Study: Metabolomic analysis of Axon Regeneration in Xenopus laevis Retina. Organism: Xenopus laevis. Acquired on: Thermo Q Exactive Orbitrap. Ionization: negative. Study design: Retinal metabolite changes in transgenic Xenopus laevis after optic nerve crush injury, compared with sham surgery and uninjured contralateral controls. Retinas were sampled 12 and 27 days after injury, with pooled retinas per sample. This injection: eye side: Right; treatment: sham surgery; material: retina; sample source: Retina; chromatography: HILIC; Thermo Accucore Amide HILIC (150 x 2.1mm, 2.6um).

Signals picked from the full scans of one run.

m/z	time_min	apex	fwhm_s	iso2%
245.753	2.12	3.7e5	4	-
185.865	2.12	3.5e5	3	-
162.982	2.12	3.4e5	4	-
285.708	2.12	3.3e5	4	-
328.129	2.12	3.3e5	3	-
164.004	2.12	3.3e5	3	-
135.970	2.12	3.0e5	3	-
287.706	2.12	2.9e5	4	-
91.002	2.18	4.3e7	5	-
186.103	2.18	4.8e5	4	-
91.002	2.19	4.5e7	8	-
189.857	2.19	6.9e5	5	-
91.002	2.25	8.6e7	6	-
172.087	2.25	7.0e7	4	-
178.815	2.25	7.6e6	4	-
132.867	2.25	7.6e6	4	-
187.860	2.25	4.7e6	4	66
176.817	2.25	4.4e6	5	-
286.081	2.25	4.1e6	6	-
160.841	2.25	4.0e6	3	-
162.838	2.25	3.8e6	5	33
134.864	2.25	3.4e6	4	-
180.813	2.25	2.1e6	4	-
155.873	2.25	2.1e6	5	-
136.862	2.25	1.9e6	5	-
222.765	2.25	1.9e6	4	-
214.135	2.25	1.6e6	5	-
186.103	2.25	1.5e6	4	-
200.119	2.25	1.5e6	5	-
214.880	2.25	1.3e6	4	-
221.800	2.25	8.7e5	5	-
190.928	2.25	8.1e5	3	-
223.798	2.25	7.9e5	5	60
173.084	2.25	7.5e5	5	-
220.767	2.25	7.3e5	4	-
206.789	2.25	7.3e5	4	-
157.872	2.25	6.7e5	4	-
231.810	2.25	6.2e5	4	-
204.791	2.25	6.1e5	4	-
182.810	2.25	6.1e5	4	-
201.821	2.25	6.0e5	4	-
186.001	2.25	5.8e5	5	-
80.974	2.25	5.8e5	8	-
233.808	2.25	5.5e5	4	-
136.861	2.25	5.3e5	6	-
191.855	2.25	5.1e5	4	-
157.870	2.25	4.4e5	4	-
199.823	2.25	4.0e5	5	-
216.877	2.25	4.0e5	4	-
208.786	2.25	3.8e5	4	-
226.761	2.25	3.7e5	4	-
138.859	2.25	3.5e5	5	-
91.002	2.26	5.2e7	4	-
218.093	2.28	5.6e6	6	-
134.864	2.28	2.6e6	5	-
134.865	2.28	1.7e6	4	-
93.007	2.28	9.7e5	6	-
180.812	2.28	6.1e5	5	-
82.971	2.28	5.2e5	4	-
137.008	2.28	4.5e5	4	-
135.030	2.32	7.7e5	4	-
91.002	2.33	7.8e7	3	-
176.817	2.35	9.5e5	6	-
91.002	2.37	4.4e8	3	-
135.030	2.38	8.2e6	4	-
146.938	2.38	4.3e5	39	-
135.970	2.38	3.3e5	6	-
789.507	2.38	3.0e5	5	-
91.002	2.40	6.0e8	7	-
218.093	2.40	7.7e6	7	-
93.007	2.40	4.8e6	6	-
114.016	2.40	1.6e6	137	-
190.928	2.40	1.5e6	7	-
103.014	2.40	3.9e5	10	-
82.971	2.42	1.3e6	8	-
89.023	2.42	9.5e5	23	-
111.019	2.42	3.4e5	139	-
105.018	2.44	1.2e6	7	-
172.082	2.44	2.9e5	12	-
112.984	2.45	2.1e7	9	-
195.811	2.45	2.1e6	6	-
158.990	2.45	1.3e6	76	-
165.000	2.45	6.5e5	10	-
421.227	2.45	5.3e5	26	-
174.094	2.45	4.6e5	24	-
90.999	2.45	3.9e5	6	-
91.011	2.49	9.8e5	12	-
90.979	2.49	4.9e5	7	-
90.999	2.49	4.5e5	10	-
90.994	2.49	4.3e5	12	-
135.030	2.51	1.2e7	8	-
181.036	2.51	2.7e6	15	-
173.084	2.51	8.2e5	12	-
189.931	2.51	7.1e5	13	-
156.056	2.51	4.1e5	12	-
91.002	2.52	5.2e8	4	-
186.103	2.52	1.7e6	15	-
82.953	2.52	7.5e5	14	-
391.189	2.52	4.7e5	14	-
84.008	2.52	4.6e5	9	-
68.994	2.52	4.2e5	45	-
91.002	2.54	5.1e8	5	-
112.984	2.54	1.6e7	5	-
137.008	2.54	1.4e6	29	-
91.002	2.56	5.6e8	6	-
190.928	2.56	1.6e6	8	-
105.018	2.56	1.6e6	8	-
235.083	2.56	1.5e6	16	-
132.867	2.56	1.2e6	8	-
136.034	2.56	5.9e5	14	-
186.001	2.56	5.7e5	18	-
172.083	2.58	6.0e5	20	-
172.084	2.58	4.3e5	9	-
91.011	2.59	3.5e5	9	-
93.007	2.61	5.1e6	17	-
80.974	2.61	4.2e6	45	-
82.971	2.61	1.3e6	23	-
91.002	2.63	6.0e8	3	-
82.953	2.63	8.3e5	9	-
172.091	2.65	3.8e5	10	-
91.002	2.66	5.9e8	8	-
105.018	2.68	1.8e6	6	-
181.036	2.68	1.6e6	10	-
134.864	2.68	8.4e5	5	-
135.029	2.68	4.7e5	14	-
210.061	2.68	4.3e5	28	-
345.183	2.68	3.3e5	15	-
71.013	2.68	3.0e5	10	-
92.006	2.70	1.2e7	4	-
135.075	2.70	6.4e5	9	-
91.002	2.72	5.7e8	4	-
84.950	2.72	3.6e5	21	-
91.002	2.75	5.5e8	6	-
82.953	2.75	9.1e5	8	-
257.819	2.77	8.0e5	69	-
259.816	2.77	3.6e5	58	-
90.979	2.79	5.6e5	6	-
91.008	2.79	4.5e5	8	-
172.083	2.79	3.3e5	4	-
132.867	2.80	1.7e6	12	-
134.864	2.80	1.2e6	13	-
90.994	2.80	5.1e5	18	-
136.034	2.80	2.9e5	8	-
189.931	2.82	7.3e5	23	-
90.993	2.82	6.2e5	4	-
91.002	2.86	5.9e8	4	-
172.087	2.86	1.0e8	38	-
112.984	2.86	1.9e7	22	-
218.093	2.86	1.2e7	20	-
286.081	2.86	6.5e6	28	-
132.867	2.86	2.1e6	5	-
186.103	2.86	2.1e6	15	-
235.083	2.86	1.9e6	17	-
160.841	2.86	1.5e6	19	-
208.064	2.86	1.5e6	34	-
255.822	2.86	9.8e5	67	-
173.084	2.86	9.4e5	21	-
256.050	2.86	8.9e5	23	32
186.001	2.86	8.0e5	13	-
205.839	2.86	7.0e5	42	-
207.836	2.86	6.1e5	43	-
195.050	2.86	4.7e5	25	-
246.125	2.86	4.3e5	13	-
84.950	2.86	3.9e5	24	-
91.011	2.89	7.0e5	4	-
91.018	2.89	3.3e5	6	-
90.994	2.91	6.5e5	5	-
135.075	2.91	6.5e5	15	-
91.012	2.93	9.6e5	4	-
91.026	2.93	4.8e5	4	-
89.023	2.94	8.7e5	18	-
105.018	2.96	3.0e6	20	-
132.867	2.96	1.9e6	4	-
90.994	2.96	9.1e5	8	-
137.008	2.98	1.0e6	6	-
91.002	3.00	5.1e8	6	-
172.087	3.03	7.1e7	6	-
137.008	3.03	1.3e6	9	-
91.002	3.05	5.6e8	7	-
186.103	3.07	2.3e6	9	-
134.864	3.07	1.2e6	12	-
82.953	3.07	1.1e6	8	-
88.003	3.07	4.9e5	83	-
71.013	3.07	4.1e5	46	-
197.807	3.08	8.9e6	34	-
151.025	3.08	2.0e6	24	-
160.841	3.08	1.3e6	12	-
172.084	3.08	6.3e5	14	-
260.141	3.08	5.9e5	14	-
148.006	3.08	5.4e5	57	-
193.815	3.08	4.7e5	31	-
201.122	3.08	3.9e5	31	-
89.023	3.10	1.0e6	12	-
82.971	3.10	1.0e6	9	-
181.036	3.10	5.2e5	15	-
162.982	3.10	2.9e5	74	-
218.093	3.12	1.5e7	15	-
132.867	3.12	3.6e6	15	-
190.928	3.12	1.4e6	12	-
82.953	3.12	1.0e6	8	-
189.857	3.12	7.0e5	13	-
172.091	3.12	6.3e5	10	-
123.901	3.12	4.7e5	6	-
212.979	3.12	4.2e5	16	-
215.138	3.12	4.1e5	39	-
129.055	3.14	3.8e5	49	-
91.002	3.15	5.9e8	9	-
91.998	3.19	6.8e5	105	-
91.002	3.22	6.1e8	6	-
82.971	3.22	1.2e6	10	-
112.984	3.24	1.7e7	7	-
219.097	3.24	1.7e6	41	-
172.091	3.24	8.6e5	17	-
232.109	3.24	5.4e5	14	-
223.798	3.24	3.5e5	6	-
91.002	3.26	1.2e7	8	-
89.023	3.26	8.2e5	8	-
103.014	3.27	5.2e5	46	-
145.050	3.27	4.0e5	88	-
91.025	3.29	4.5e5	3	-
91.018	3.29	2.9e5	6	-
162.838	3.31	1.5e6	9	-
90.993	3.31	3.8e5	9	-
173.091	3.33	1.3e7	40	-
218.093	3.33	9.8e6	8	-
199.804	3.33	4.8e6	23	-
214.135	3.33	3.1e6	36	-
134.864	3.33	3.0e6	5	-
200.119	3.33	2.8e6	37	-
186.103	3.33	2.4e6	5	-
160.841	3.33	1.7e6	9	-
190.928	3.33	1.5e6	7	-
189.931	3.33	8.4e5	4	-
186.001	3.33	6.2e5	27	-
164.835	3.33	5.8e5	34	-
193.815	3.33	4.3e5	9	-
176.817	3.33	4.0e5	17	-
223.798	3.33	3.7e5	5	-
156.056	3.33	3.3e5	15	-
91.002	3.34	5.7e8	7	-
235.926	3.34	6.4e5	9	-
103.014	3.34	4.5e5	8	-
129.055	3.34	4.0e5	18	-
68.994	3.34	3.3e5	31	-
105.018	3.36	4.3e6	21	-
524.279	3.36	3.5e6	3	-
135.075	3.36	7.8e5	23	-
75.007	3.36	5.6e5	70	-
89.023	3.38	8.8e5	14	-
172.083	3.38	5.9e5	12	-
90.993	3.38	4.4e5	13	-
90.979	3.38	3.7e5	5	-
134.864	3.40	2.8e6	5	-
187.860	3.40	1.1e6	13	-
256.050	3.40	6.5e5	23	-
178.815	3.40	4.6e5	13	-
91.018	3.40	3.3e5	5	-
223.798	3.40	2.9e5	9	-
186.103	3.41	2.1e6	15	-
162.838	3.41	2.0e6	16	-
173.084	3.41	1.2e6	18	-
155.873	3.41	9.5e5	18	-
189.931	3.41	7.7e5	8	-
91.008	3.41	4.5e5	18	-
221.800	3.41	4.0e5	13	-
91.011	3.43	6.8e5	15	-
90.993	3.43	6.7e5	5	-
112.984	3.47	1.5e7	16	-
160.841	3.47	1.9e6	12	-
201.802	3.47	1.2e6	54	-
91.026	3.47	5.4e5	4	-
193.815	3.47	5.3e5	8	-
218.093	3.48	1.3e7	12	-
197.807	3.48	1.2e7	25	-
195.810	3.48	9.2e6	52	-
132.867	3.48	6.4e6	14	-
134.864	3.48	4.2e6	12	-
134.865	3.48	2.7e6	14	-
136.862	3.48	1.9e6	29	-
172.091	3.48	6.6e5	7	-
84.950	3.48	4.6e5	32	-
138.859	3.48	3.5e5	28	-
157.872	3.48	3.4e5	12	-
90.993	3.52	6.7e5	13	-
91.011	3.52	6.1e5	12	-
91.018	3.54	3.1e5	5	-
103.014	3.55	5.8e5	10	-
90.987	3.55	3.2e5	5	-
91.002	3.59	5.7e8	10	-
129.055	3.59	3.9e5	21	-
87.007	3.61	3.1e5	131	-
82.971	3.62	1.2e6	25	-
89.023	3.62	8.4e5	9	-
135.075	3.62	7.8e5	23	-
132.867	3.64	4.4e6	6	-
190.928	3.64	7.5e5	4	-
91.002	3.66	5.1e8	4	-
137.008	3.66	1.6e6	43	-
91.002	3.68	6.0e8	4	-
524.279	3.69	8.0e6	26	4
132.867	3.69	5.5e6	7	-
134.865	3.69	2.3e6	13	-
500.279	3.69	6.5e5	19	-
136.861	3.69	6.4e5	30	-
498.263	3.69	5.6e5	25	-
148.006	3.69	5.2e5	23	-
155.873	3.69	3.9e5	7	-
91.002	3.71	5.6e8	4	-
218.093	3.71	5.8e6	13	-
82.953	3.71	1.0e6	9	-
189.931	3.71	5.6e5	7	-
84.008	3.71	3.8e5	5	-
160.841	3.73	1.4e6	7	-
166.017	3.75	3.8e5	20	-
91.002	3.76	6.1e8	16	1
80.974	3.76	9.9e6	5	-
160.841	3.76	2.0e6	4	-
199.804	3.78	7.2e6	7	-
88.003	3.78	4.6e5	30	-
231.931	3.78	3.6e5	34	-
90.995	3.80	5.0e5	7	-
91.018	3.80	3.1e5	6	-
160.841	3.82	2.5e6	4	-
135.075	3.82	7.8e5	5	-
90.998	3.82	3.8e5	12	-
90.997	3.83	3.6e5	7	-
612.331	3.85	6.2e6	19	6
218.093	3.85	5.5e6	14	-
193.815	3.85	2.1e6	5	-
566.347	3.85	2.0e6	23	7
540.331	3.85	1.3e6	21	-
150.041	3.85	1.1e6	20	-
186.103	3.85	1.1e6	6	-
196.047	3.85	5.1e5	18	-
203.799	3.85	4.5e5	5	-
588.331	3.85	4.0e5	20	-
586.316	3.85	3.4e5	23	-
197.807	3.87	4.4e7	58	49
195.810	3.87	3.3e7	58	-
105.018	3.87	5.5e6	19	-
201.802	3.87	4.1e6	49	-
538.315	3.87	1.0e6	20	-
164.835	3.89	1.1e6	4	-
91.002	3.90	5.5e8	3	-
91.002	3.94	4.8e8	4	-
91.002	3.97	6.0e8	6	-
162.838	3.97	4.1e6	9	-
103.014	3.97	5.9e5	12	-
80.974	3.99	1.5e7	10	-
164.836	3.99	1.4e6	4	-
602.303	4.01	7.3e5	16	35
82.953	4.01	6.9e5	5	-
90.993	4.01	6.7e5	5	-
91.025	4.01	4.2e5	9	-
556.318	4.01	3.8e5	17	-
71.013	4.02	3.7e5	35	-
132.867	4.04	3.6e6	8	-
82.971	4.06	5.5e6	35	-
103.014	4.06	5.3e5	6	-
164.835	4.08	2.0e6	14	-
189.931	4.08	7.4e5	19	-
84.008	4.08	4.5e5	23	-
91.002	4.09	5.6e8	9	-
162.838	4.13	5.5e6	12	-
173.091	4.13	5.3e6	13	-
186.103	4.13	1.1e6	19	-
190.928	4.13	1.0e6	36	-
189.931	4.13	6.8e5	7	-
172.091	4.13	3.2e5	38	-
91.011	4.15	5.4e5	12	-
71.013	4.15	3.9e5	42	-
105.018	4.16	7.0e6	17	-
137.008	4.16	1.5e6	19	-
91.011	4.16	7.1e5	4	-
99.008	4.16	2.9e5	57	-
162.838	4.20	5.9e6	8	-
194.103	4.20	7.9e5	6	-
196.811	4.20	6.0e5	20	-
90.979	4.20	4.7e5	4	-
172.084	4.20	3.5e5	22	-
140.985	4.20	3.4e5	30	-
75.007	4.22	7.9e5	53	-
91.002	4.23	6.5e8	5	-
80.974	4.23	1.7e7	15	-
89.023	4.23	1.2e6	22	-
103.014	4.23	5.4e5	46	-
80.974	4.25	1.5e7	3	-
194.103	4.27	1.5e6	4	-
132.867	4.29	3.2e6	10	-
214.135	4.29	1.2e6	35	-
91.011	4.29	7.2e5	9	-
172.082	4.29	3.1e5	7	-
123.901	4.29	3.0e5	9	-
568.269	4.30	1.8e6	25	-
189.931	4.30	7.4e5	7	-
88.003	4.30	4.9e5	41	-
92.006	4.32	1.5e7	101	-
91.002	4.34	6.5e8	8	-
193.815	4.34	1.6e6	8	-
194.103	4.36	2.1e6	13	-
